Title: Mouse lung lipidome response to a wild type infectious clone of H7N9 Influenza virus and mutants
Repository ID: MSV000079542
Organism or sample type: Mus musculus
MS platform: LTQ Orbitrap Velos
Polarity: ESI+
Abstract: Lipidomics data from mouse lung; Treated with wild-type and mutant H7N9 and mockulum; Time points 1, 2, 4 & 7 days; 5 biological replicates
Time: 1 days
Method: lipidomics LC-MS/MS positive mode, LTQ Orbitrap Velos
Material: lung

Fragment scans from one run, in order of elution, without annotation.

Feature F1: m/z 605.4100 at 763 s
547.343 | 100; 560.385 | 71; 546.404 | 18; 559.383 | 15; 361.249 | 8
448.289 | 6; 265.168 | 6; 447.280 | 5; 542.392 | 3; 278.244 | 3

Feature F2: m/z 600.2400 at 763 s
449.148 | 100; 393.086 | 67; 600.239 | 41; 451.159 | 17; 395.098 | 14
544.178 | 7; 133.086 | 7; 114.091 | 4; 394.087 | 4; 177.112 | 4

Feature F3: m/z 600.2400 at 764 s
449.145 | 100; 494.214 | 34; 583.540 | 33; 451.185 | 31; 555.089 | 31
537.486 | 12; 450.236 | 12; 582.369 | 9; 496.291 | 9; 313.315 | 8

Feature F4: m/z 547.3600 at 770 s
530.406 | 100; 502.242 | 91; 529.310 | 54; 362.303 | 21; 489.379 | 13
361.256 | 8; 442.224 | 7; 538.479 | 6; 528.263 | 5; 531.278 | 5

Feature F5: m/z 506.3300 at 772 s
489.317 | 100; 461.192 | 18; 488.369 | 14; 194.923 | 6; 443.298 | 5
415.277 | 4; 490.078 | 4; 419.295 | 2; 425.343 | 2; 461.848 | 2

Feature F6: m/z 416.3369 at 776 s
357.258 | 100; 339.235 | 69; 144.956 | 38; 237.142 | 25; 371.172 | 25
255.174 | 19; 219.127 | 11; 269.145 | 9; 353.102 | 7; 283.159 | 7

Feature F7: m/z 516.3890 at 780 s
146.982 | 100; 457.232 | 84; 311.258 | 62; 359.206 | 32; 133.086 | 26
165.091 | 22; 277.216 | 20; 516.389 | 16; 121.065 | 12; 471.332 | 9

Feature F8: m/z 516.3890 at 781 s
471.351 | 100; 457.247 | 40; 359.201 | 22; 458.253 | 4; 277.205 | 3
472.311 | 3; 453.369 | 2; 498.283 | 1; 133.046 | 1; 499.312 | 1

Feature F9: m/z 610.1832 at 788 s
285.010 | 100; 355.070 | 77; 221.084 | 54; 149.045 | 43; 299.062 | 41
281.051 | 33; 400.984 | 26; 239.095 | 26; 418.995 | 16; 266.999 | 16

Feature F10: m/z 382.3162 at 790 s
103.027 | 100; 174.984 | 66; 337.296 | 59; 364.437 | 23; 365.257 | 6
270.181 | 4; 322.305 | 3; 373.277 | 3; 340.216 | 3; 305.316 | 3

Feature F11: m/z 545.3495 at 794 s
527.503 | 100; 500.454 | 36; 485.093 | 30; 528.637 | 26; 487.369 | 16
464.120 | 14; 482.204 | 12; 184.035 | 12; 405.311 | 10; 447.460 | 10

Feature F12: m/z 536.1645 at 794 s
299.062 | 100; 281.051 | 79; 149.045 | 54; 415.037 | 44; 344.976 | 21
359.029 | 15; 221.084 | 12; 223.063 | 11; 167.055 | 10; 341.018 | 10

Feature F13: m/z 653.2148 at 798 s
635.383 | 100; 468.421 | 57; 341.368 | 27; 577.441 | 20; 597.230 | 18
561.139 | 13; 517.461 | 12; 565.280 | 11; 467.348 | 11; 469.355 | 10

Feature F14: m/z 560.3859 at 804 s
515.385 | 100; 542.399 | 44; 403.321 | 20; 497.260 | 19; 543.361 | 17
459.296 | 11; 479.336 | 11; 502.358 | 10; 221.926 | 9; 524.073 | 6

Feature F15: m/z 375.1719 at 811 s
319.110 | 100; 375.172 | 52; 263.047 | 50; 255.232 | 1

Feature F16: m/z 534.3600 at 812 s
433.240 | 100; 489.303 | 71; 377.178 | 54; 376.175 | 42; 432.238 | 42
534.361 | 22; 375.171 | 10; 488.300 | 7; 195.002 | 5; 431.236 | 5

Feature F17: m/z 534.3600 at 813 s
489.282 | 100; 433.214 | 18; 488.340 | 16; 432.234 | 9; 516.319 | 3
490.364 | 1; 433.911 | 1; 475.038 | 1

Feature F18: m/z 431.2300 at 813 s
98.984 | 100; 375.171 | 26; 319.109 | 23; 208.953 | 16; 210.950 | 8
263.046 | 7; 361.026 | 5; 343.016 | 4; 149.044 | 2; 311.293 | 2

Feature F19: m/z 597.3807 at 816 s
579.351 | 100; 552.343 | 79; 541.297 | 53; 534.456 | 38; 539.339 | 37
510.945 | 35; 356.166 | 32; 467.237 | 28; 313.154 | 23; 472.055 | 23

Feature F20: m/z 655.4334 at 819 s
599.304 | 100; 545.401 | 33; 597.304 | 18; 600.377 | 13; 607.227 | 10
637.349 | 8; 543.296 | 8; 638.394 | 7; 516.419 | 6; 470.470 | 6

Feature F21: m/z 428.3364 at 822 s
383.268 | 100; 271.140 | 38; 341.012 | 21; 318.906 | 16; 270.178 | 13
269.173 | 7; 365.249 | 7; 288.300 | 3; 410.350 | 3; 287.226 | 2

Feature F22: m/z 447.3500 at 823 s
289.040 | 100; 431.067 | 77; 141.023 | 74; 307.046 | 33; 391.150 | 23
429.268 | 23; 402.224 | 14; 430.258 | 11; 387.286 | 9; 405.207 | 7

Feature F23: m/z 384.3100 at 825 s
339.234 | 100; 227.077 | 23; 102.999 | 21; 175.043 | 19; 366.243 | 19
337.330 | 15; 321.286 | 10; 336.665 | 9; 367.221 | 7; 272.172 | 3

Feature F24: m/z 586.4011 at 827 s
487.280 | 100; 569.501 | 33; 526.344 | 26; 431.292 | 23; 568.463 | 14
545.223 | 11; 541.287 | 9; 523.335 | 6; 551.174 | 4; 488.293 | 4

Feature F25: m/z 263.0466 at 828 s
245.139 | 100; 203.222 | 11; 189.144 | 11; 221.975 | 11; 161.061 | 11
149.155 | 9; 183.058 | 9; 204.123 | 8; 235.220 | 8; 165.163 | 8

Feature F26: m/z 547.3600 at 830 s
502.279 | 100; 530.421 | 56; 529.420 | 39; 487.342 | 19; 488.362 | 14
405.453 | 8; 362.374 | 5; 489.355 | 4; 503.210 | 3; 442.338 | 3

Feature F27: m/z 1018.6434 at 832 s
531.240 | 100; 532.307 | 98; 878.838 | 24; 983.064 | 23; 933.955 | 16
902.063 | 13; 712.380 | 11; 849.601 | 10; 932.590 | 10; 896.588 | 7

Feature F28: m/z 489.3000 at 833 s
377.179 | 100; 376.176 | 62; 433.241 | 17; 320.113 | 16; 321.115 | 14
375.170 | 11; 319.110 | 5; 432.241 | 4; 263.046 | 2; 458.398 | 1

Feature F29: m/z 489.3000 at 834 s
433.201 | 100; 432.262 | 27; 377.146 | 10; 376.153 | 6; 433.872 | 4
431.380 | 3; 375.179 | 1

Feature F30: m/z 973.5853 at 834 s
487.307 | 100; 375.182 | 58; 431.247 | 39; 319.076 | 8; 263.032 | 4
488.171 | 3; 917.519 | 2; 973.597 | 2; 430.269 | 1
